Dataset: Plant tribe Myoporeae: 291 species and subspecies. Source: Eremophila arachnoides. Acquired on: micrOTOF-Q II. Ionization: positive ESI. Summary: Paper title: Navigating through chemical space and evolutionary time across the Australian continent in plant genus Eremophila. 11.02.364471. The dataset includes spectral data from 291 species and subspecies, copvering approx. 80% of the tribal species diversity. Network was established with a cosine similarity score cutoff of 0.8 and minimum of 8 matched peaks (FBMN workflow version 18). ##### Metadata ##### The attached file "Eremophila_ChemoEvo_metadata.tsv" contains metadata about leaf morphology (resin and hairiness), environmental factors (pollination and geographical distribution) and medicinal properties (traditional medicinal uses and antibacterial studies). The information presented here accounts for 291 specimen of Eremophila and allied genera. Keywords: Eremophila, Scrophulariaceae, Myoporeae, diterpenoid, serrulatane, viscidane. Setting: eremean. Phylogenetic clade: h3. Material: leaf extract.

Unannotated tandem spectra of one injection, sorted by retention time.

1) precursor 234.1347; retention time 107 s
mz: 87.044,132.080,133.089,148.112,149.114,174.126,188.107,206.119
height: 25,2,6,100,11,4,2,5

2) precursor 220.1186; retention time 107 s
mz: 132.084,133.088,146.094,147.103,148.113,149.114,160.146,161.142,162.132,174.128,175.135,176.135,204.101,205.112,207.123,218.113
height: 19,16,5,10,100,9,4,8,4,23,13,4,17,21,8,5

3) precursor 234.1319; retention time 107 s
mz: 87.044,132.082,133.089,148.113,149.115,174.130,206.113
height: 33,5,5,100,13,6,3

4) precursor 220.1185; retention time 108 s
mz: 132.088,133.088,134.104,146.101,148.111,149.115,158.088,159.098,161.123,174.130,175.134,176.143,204.106,205.108,218.135
height: 7,9,4,4,100,11,4,4,7,15,9,4,22,16,4

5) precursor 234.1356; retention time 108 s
mz: 87.044,132.081,133.088,148.112,149.114,174.130,188.104,206.120,232.131
height: 28,2,6,100,13,3,3,5,2

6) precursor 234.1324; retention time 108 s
mz: 87.044,132.082,133.088,148.113,149.116,174.130,206.120
height: 25,2,5,100,8,4,3

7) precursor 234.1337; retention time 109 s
mz: 87.044,88.048,132.087,133.089,148.113,149.117,174.129,188.107,206.120
height: 27,2,2,5,100,9,3,3,5

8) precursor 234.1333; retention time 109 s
mz: 87.044,133.088,148.113,149.116,174.127,206.119
height: 23,5,100,10,5,5

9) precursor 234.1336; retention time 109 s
mz: 87.043,132.084,133.090,148.113,149.116,174.129,188.104,206.119
height: 29,3,4,100,12,4,3,7

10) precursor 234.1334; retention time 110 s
mz: 87.044,132.083,133.089,148.113,149.117,174.129,188.108,206.119
height: 30,2,4,100,6,7,4,7

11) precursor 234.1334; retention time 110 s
mz: 87.044,132.086,133.090,148.112,149.115,174.129,206.114
height: 31,2,4,100,10,6,7

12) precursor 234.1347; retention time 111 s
mz: 87.044,133.086,148.113,149.115,174.126,188.107,206.117
height: 25,5,100,9,5,3,5

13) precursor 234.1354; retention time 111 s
mz: 87.043,132.080,133.093,148.112,149.115,174.130,188.107,206.119
height: 32,3,5,100,12,6,3,4

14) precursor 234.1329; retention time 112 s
mz: 87.043,132.081,133.088,148.112,149.115,174.126,188.106,206.114
height: 24,3,5,100,9,6,3,4

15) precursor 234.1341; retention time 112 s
mz: 87.044,132.081,133.091,148.112,149.116,174.127,188.105,206.117
height: 27,2,4,100,10,5,3,5

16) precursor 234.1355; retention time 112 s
mz: 87.043,133.086,148.112,149.116,174.128,188.107,206.117
height: 28,6,100,12,6,4,8

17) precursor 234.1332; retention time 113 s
mz: 87.044,132.081,133.089,148.112,149.117,174.130,188.107,206.120
height: 26,4,5,100,9,4,3,4

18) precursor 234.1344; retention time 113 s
mz: 87.044,132.080,133.088,148.112,149.116,174.127,188.106,206.118
height: 25,3,3,100,8,5,3,4

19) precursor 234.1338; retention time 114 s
mz: 87.044,132.082,133.088,148.112,149.116,174.128,188.108,206.120
height: 29,2,3,100,7,8,3,6

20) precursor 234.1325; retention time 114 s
mz: 87.044,132.081,133.089,148.112,149.115,174.128,188.108,206.117
height: 26,3,5,100,11,6,3,7

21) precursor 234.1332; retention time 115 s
mz: 87.044,132.080,133.087,148.112,149.117,174.129,188.108,206.116
height: 26,3,4,100,7,5,4,7

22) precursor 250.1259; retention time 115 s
mz: 73.029,148.112,158.091,174.127,206.119,208.098,232.132,248.120
height: 29,100,15,15,55,18,27,17

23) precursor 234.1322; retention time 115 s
mz: 87.044,132.082,133.089,148.112,149.115,174.127,188.111,206.120
height: 28,3,5,100,11,5,3,5

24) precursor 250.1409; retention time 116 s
mz: 73.034,148.113,149.113,188.098,204.144,206.117,232.146,235.109,250.144
height: 6,44,6,8,5,21,8,5,100

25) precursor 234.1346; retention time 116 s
mz: 87.043,133.090,148.112,149.117,174.127,188.108,206.120
height: 25,3,100,8,4,3,6

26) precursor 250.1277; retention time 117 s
mz: 87.047,140.147,148.113,188.107,188.143,206.115,206.151,212.114,232.134
height: 17,13,100,24,12,36,30,19,24

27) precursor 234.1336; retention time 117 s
mz: 87.044,132.081,133.091,148.112,149.116,174.128,188.107,206.120
height: 31,3,4,100,11,5,4,6

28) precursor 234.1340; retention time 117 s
mz: 87.044,132.079,133.088,148.112,149.115,174.128,188.108,206.117
height: 26,2,3,100,9,5,3,5

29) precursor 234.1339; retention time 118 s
mz: 87.044,132.081,133.088,148.112,149.114,174.128,188.108,206.117
height: 24,3,4,100,9,4,2,5

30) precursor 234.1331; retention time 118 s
mz: 87.044,132.080,133.091,148.112,149.116,174.129,188.105,206.118
height: 26,3,4,100,11,4,3,4

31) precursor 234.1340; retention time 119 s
mz: 87.044,132.080,133.089,148.112,149.115,174.128,188.107,206.119
height: 27,3,4,100,9,2,3,4

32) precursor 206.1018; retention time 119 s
mz: 120.074,145.092,161.122,190.084,191.093
height: 18,16,31,100,72

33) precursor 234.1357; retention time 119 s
mz: 87.043,132.081,133.089,148.112,149.115,174.128,188.107,206.117
height: 24,2,5,100,10,3,2,4

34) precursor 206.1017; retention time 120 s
mz: 98.059,132.080,161.123,188.106,190.086,191.093
height: 28,27,64,31,100,57

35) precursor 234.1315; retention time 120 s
mz: 87.044,132.081,133.089,148.112,149.115,174.127,188.106,206.116
height: 27,3,3,100,14,3,3,3

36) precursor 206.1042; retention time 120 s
mz: 145.086,146.093,147.106,148.111,161.116,190.084,191.091,193.122,196.149
height: 23,37,29,18,100,81,37,20,20

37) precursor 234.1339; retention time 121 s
mz: 87.044,132.082,133.088,148.112,149.115,206.117
height: 26,2,4,100,9,2

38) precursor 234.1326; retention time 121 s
mz: 87.044,132.083,133.088,148.112,149.116
height: 27,3,3,100,8

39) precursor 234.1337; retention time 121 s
mz: 87.044,132.081,133.088,148.112,149.116
height: 27,2,4,100,10

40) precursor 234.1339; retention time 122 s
mz: 87.044,132.079,133.088,148.112,149.116
height: 27,2,3,100,10

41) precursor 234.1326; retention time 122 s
mz: 87.043,132.080,133.090,148.112,149.115
height: 25,3,3,100,10

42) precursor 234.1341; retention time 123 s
mz: 87.044,132.082,133.089,148.112,149.114
height: 28,3,4,100,10

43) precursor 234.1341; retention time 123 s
mz: 87.044,132.081,133.089,148.112,149.115
height: 28,3,3,100,9

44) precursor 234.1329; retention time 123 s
mz: 87.044,132.081,133.088,148.112,149.116
height: 27,2,2,100,9

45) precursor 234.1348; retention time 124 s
mz: 87.044,132.080,133.089,148.112,149.116
height: 27,3,4,100,9

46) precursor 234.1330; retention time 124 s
mz: 87.044,133.088,148.112,149.116
height: 29,4,100,9

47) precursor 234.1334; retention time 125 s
mz: 87.044,132.082,133.088,148.112,149.115
height: 30,2,5,100,10

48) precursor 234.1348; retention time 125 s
mz: 87.044,132.080,133.087,148.112,149.115
height: 27,2,5,100,9

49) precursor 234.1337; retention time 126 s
mz: 87.044,132.082,133.088,148.112,149.116
height: 26,2,4,100,10

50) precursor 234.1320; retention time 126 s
mz: 87.044,133.089,148.112,149.115
height: 25,4,100,9

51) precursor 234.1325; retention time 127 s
mz: 87.044,132.081,133.088,148.112,149.115
height: 28,3,4,100,9

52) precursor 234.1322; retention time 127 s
mz: 87.044,132.083,133.088,148.112,149.115
height: 26,3,4,100,10

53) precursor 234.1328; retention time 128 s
mz: 87.044,132.082,133.088,148.112,149.114
height: 29,2,5,100,10

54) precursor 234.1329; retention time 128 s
mz: 87.044,132.080,133.088,148.112,149.115
height: 27,3,4,100,10

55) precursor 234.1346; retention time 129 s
mz: 87.044,132.081,133.088,148.112,149.115
height: 30,3,4,100,8

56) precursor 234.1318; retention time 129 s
mz: 87.044,132.080,133.088,148.112,149.115
height: 28,2,4,100,9

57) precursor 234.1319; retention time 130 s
mz: 87.044,132.080,133.089,148.112,149.116
height: 29,2,4,100,10

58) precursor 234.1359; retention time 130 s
mz: 87.044,132.081,133.089,148.112,149.116
height: 28,2,4,100,10

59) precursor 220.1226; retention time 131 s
mz: 132.082,133.087,148.112,149.115,158.092,159.114,174.129,175.133,204.100,205.108
height: 11,27,100,17,8,8,21,13,19,22

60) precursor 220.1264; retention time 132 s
mz: 132.078,133.090,147.129,148.111,149.114,174.131,174.210,175.135,176.135,204.101,205.115
height: 10,20,10,100,19,38,9,17,16,17,21

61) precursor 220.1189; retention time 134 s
mz: 132.080,133.085,148.111,149.115,174.126,175.132,204.105,205.110,210.193
height: 19,10,100,8,16,14,11,10,7

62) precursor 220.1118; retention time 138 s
mz: 81.071,132.081,133.087,148.112,149.114,149.193,174.123,175.139,204.102
height: 5,10,17,100,14,5,17,10,13

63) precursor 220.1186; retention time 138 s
mz: 132.079,133.089,148.113,149.113,174.128,174.213,175.137,204.100,205.109
height: 21,15,100,11,19,5,30,15,12
